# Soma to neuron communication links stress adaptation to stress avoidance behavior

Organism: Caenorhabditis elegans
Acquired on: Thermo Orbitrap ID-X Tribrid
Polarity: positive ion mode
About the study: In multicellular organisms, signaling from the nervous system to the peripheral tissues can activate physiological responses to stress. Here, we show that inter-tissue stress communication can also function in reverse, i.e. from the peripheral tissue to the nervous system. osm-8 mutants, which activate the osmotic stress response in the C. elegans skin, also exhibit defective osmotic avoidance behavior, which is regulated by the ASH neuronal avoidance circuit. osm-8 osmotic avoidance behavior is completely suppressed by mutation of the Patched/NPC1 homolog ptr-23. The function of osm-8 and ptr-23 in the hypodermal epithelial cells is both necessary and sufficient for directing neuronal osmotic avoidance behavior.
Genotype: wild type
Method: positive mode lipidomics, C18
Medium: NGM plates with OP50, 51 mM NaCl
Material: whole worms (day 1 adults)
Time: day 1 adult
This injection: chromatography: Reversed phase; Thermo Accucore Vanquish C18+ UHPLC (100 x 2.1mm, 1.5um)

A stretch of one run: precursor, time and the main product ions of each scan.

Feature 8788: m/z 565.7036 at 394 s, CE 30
      m/e    Height
  63.7451       898
  66.4694       973
  67.8244       892
 113.3065       929
 210.4345      1000

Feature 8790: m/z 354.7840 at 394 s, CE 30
      m/e    Height
  69.1490       767
  90.9805       803
  96.2018       902
 108.6497       881
 194.7877       876
 220.2001       837
 335.6150      1000

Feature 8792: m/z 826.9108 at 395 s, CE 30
      m/e    Height
 124.9995        20
 184.0733      1000
 185.0765        32

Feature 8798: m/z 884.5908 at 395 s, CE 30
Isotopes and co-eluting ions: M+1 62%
      m/e    Height
 184.0732      1000
 826.5403        46

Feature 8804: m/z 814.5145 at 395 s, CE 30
      m/e    Height
  86.0962        38
 184.0732      1000

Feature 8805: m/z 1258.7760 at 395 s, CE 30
      m/e    Height
 151.9996       120
 166.8161       117
 184.0741       146
 282.1125       108
 341.1797       173
 388.3580       106
 524.3141      1000
 525.3182       265
 864.4911       385
1166.7246       117
1210.7344       133

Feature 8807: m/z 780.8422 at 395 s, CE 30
      m/e    Height
 123.9881       765
 184.0728      1000
 207.6341       740
 444.6252       729

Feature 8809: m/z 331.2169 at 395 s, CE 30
      m/e    Height
  61.6618       969
  72.1648       876
  81.7980      1000
 201.9726       891
 224.5315       875
 279.1589       992

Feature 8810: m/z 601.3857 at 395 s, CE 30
      m/e    Height
  69.5197       955
  86.9322       986
 131.3729      1000
 299.8743       894

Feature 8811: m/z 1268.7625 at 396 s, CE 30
      m/e    Height
 184.0731      1000
 363.9889       135
 524.3152       963
 525.3182       458
 526.3157       165
 891.7074       135

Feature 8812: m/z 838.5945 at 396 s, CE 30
      m/e    Height
 124.9996        26
 184.0732      1000
 185.0762        28
 524.3109        21

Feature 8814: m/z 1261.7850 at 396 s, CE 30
      m/e    Height
 146.9820       274
 167.2190       293
 256.9091       235
 665.4545      1000
 666.4551       403
 789.4443       259

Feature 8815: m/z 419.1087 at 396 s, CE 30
      m/e    Height
 136.8077       893
 207.9177       982
 250.5223      1000
 318.1629       916

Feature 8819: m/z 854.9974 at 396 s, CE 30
      m/e    Height
 124.9995        39
 166.9205        31
 184.0731      1000
 231.7391        35
 524.3148       230
 525.3171        67
 534.5883        37
 736.8193        37
 774.0612        35

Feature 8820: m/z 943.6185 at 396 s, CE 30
      m/e    Height
 184.0526        44
 184.0732      1000
 300.0132        73
 301.0129        44
 302.0100        33
 524.3152       112
 770.8746        33
 826.5391        39

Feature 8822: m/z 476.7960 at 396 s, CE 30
      m/e    Height
  68.2780       946
  73.4626       904
  79.6132       874
  94.8589       913
 151.5800      1000
 306.3556       924
 341.9837       929

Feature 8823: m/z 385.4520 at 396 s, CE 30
      m/e    Height
 109.0650       895
 143.0708      1000
 173.8503       841
 209.0674       823

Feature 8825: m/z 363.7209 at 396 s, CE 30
      m/e    Height
  54.6086       928
  91.0325       883
  93.7176       939
 174.2943      1000
 199.7240       850

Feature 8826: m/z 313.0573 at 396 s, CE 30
      m/e    Height
  52.9518       942
  69.2028      1000
  74.6932      1000
  98.3363       898
 112.7063       894

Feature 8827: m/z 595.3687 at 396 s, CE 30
      m/e    Height
 126.1232       846
 136.7062       792
 144.3509      1000
 185.5350       821
 288.6387       953
 352.7927       975

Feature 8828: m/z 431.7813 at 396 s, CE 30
      m/e    Height
 114.4893      1000
 128.3109       877
 132.8582       911

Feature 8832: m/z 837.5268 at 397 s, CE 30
      m/e    Height
 125.0000        41
 146.9818        69
 184.0732      1000
 185.0769        24
 524.3111        88
 665.4556       138
 666.4567        41
 789.4490        38

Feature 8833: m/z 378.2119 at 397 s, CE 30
      m/e    Height
  90.7790      1000

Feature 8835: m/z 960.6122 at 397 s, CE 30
      m/e    Height
 120.0574       439
 184.1692       401
 251.7604       309
 402.7762       358
 475.8168       385
 942.1213      1000

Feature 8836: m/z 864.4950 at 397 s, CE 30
      m/e    Height
 162.9557      1000
 184.0736       775
 456.3376       344
 805.4287       700

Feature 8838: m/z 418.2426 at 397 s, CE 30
      m/e    Height
  59.3620       826
 115.1616       970
 128.2450      1000

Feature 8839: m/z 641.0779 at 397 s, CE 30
      m/e    Height
  84.0806       954
 114.9234       677
 128.8362       721
 152.1750      1000
 459.9804       899

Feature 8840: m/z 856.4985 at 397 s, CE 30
      m/e    Height
 184.0741      1000
 376.0030       151
 524.3116       267
 525.3140       338

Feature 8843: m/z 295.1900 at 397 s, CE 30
      m/e    Height
  93.9877       952
 104.0981       947
 109.0754       848
 179.0579      1000
 269.0329       996

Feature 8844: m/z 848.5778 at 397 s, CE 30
      m/e    Height
 119.0854        20
 131.0855        23
 146.9816       462
 184.0731        48
 359.2582        28
 487.2208        52
 643.4723        50
 665.4536      1000
 666.4564       135
 789.4464       162

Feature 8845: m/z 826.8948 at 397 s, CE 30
      m/e    Height
 124.9996        24
 184.0733      1000
 185.0765        32

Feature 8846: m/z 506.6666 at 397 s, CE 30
      m/e    Height
  56.3885       839
  66.3458       772
  84.2416       774
  91.4636       803
 114.0764       891
 408.4332      1000

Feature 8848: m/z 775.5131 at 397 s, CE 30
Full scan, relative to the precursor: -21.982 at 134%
      m/e    Height
  86.0962        37
 184.0732      1000

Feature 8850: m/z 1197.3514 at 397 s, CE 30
      m/e    Height
 316.2232       936
 907.2867       771
1185.1300      1000

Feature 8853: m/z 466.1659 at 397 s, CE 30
      m/e    Height
  66.9094       971
 149.8635       898
 238.8351       907
 241.1898      1000
 459.2226       974

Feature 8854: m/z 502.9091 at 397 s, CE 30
      m/e    Height
 128.8886       872
 202.5286       814
 204.4396      1000
 229.9128       801
 313.7787       828

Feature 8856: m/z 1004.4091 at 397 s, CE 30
      m/e    Height
 226.0532       803
 274.7012       887
 386.3396      1000
 787.4475       892

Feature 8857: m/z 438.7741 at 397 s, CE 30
      m/e    Height
  64.3378      1000
  74.8831       946
  75.4656       924
 100.8253       900
 108.6106       868
 131.9729       869
 361.0101       984

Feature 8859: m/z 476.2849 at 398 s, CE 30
      m/e    Height
  52.5863       943
  56.4403       970
  65.4576       921
  70.7251       888
  73.2188       939
 119.8327      1000
 126.5102       825
 461.9700       863

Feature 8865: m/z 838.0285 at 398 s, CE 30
      m/e    Height
 124.9993        27
 146.9812        45
 184.0731      1000
 185.0763        26
 524.3120        48
 665.4531        80
 666.4533        28

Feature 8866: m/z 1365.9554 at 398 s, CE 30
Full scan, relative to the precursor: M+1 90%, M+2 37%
      m/e    Height
 184.0731      1000
 826.5399        56

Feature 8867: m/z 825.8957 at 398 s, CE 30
      m/e    Height
 184.0733      1000

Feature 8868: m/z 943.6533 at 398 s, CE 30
      m/e    Height
 161.8266        23
 184.0730      1000
 300.0141        42
 301.0132        74
 524.3098       122
 525.3190        35
 826.5310        46

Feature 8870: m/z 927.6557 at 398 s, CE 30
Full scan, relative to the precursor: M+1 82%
      m/e    Height
 122.7361       470
 137.9910       474
 159.6983       497
 184.0734      1000
 240.0048       500

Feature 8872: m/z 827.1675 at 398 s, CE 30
      m/e    Height
 124.9995        23
 184.0733      1000
 185.0765        39

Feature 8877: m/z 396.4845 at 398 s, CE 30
      m/e    Height
  50.4862       874
  78.8471       885
 221.2471      1000
 394.3071       921

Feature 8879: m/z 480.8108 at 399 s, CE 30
      m/e    Height
  96.1260      1000
  98.8072       921
 264.4799       855

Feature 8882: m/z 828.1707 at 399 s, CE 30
      m/e    Height
 124.9996        24
 184.0733      1000
 185.0766       145

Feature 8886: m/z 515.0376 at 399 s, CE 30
      m/e    Height
 119.8425       889
 127.2565       876
 138.2181       965
 292.1062       906
 455.6033      1000

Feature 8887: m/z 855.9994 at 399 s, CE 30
      m/e    Height
 125.0003        35
 184.0732      1000
 185.0771       139
 524.3140       212
 525.3186        85
 699.6963        31
 765.7371        34

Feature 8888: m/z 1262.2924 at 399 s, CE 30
      m/e    Height
 146.9821       473
 217.0411       111
 487.2245       120
 665.4516      1000
 666.4542       870
 667.4561       178
 789.4429       177
 799.5711       128
 848.5273       174
 849.5257       197
 850.5283       118
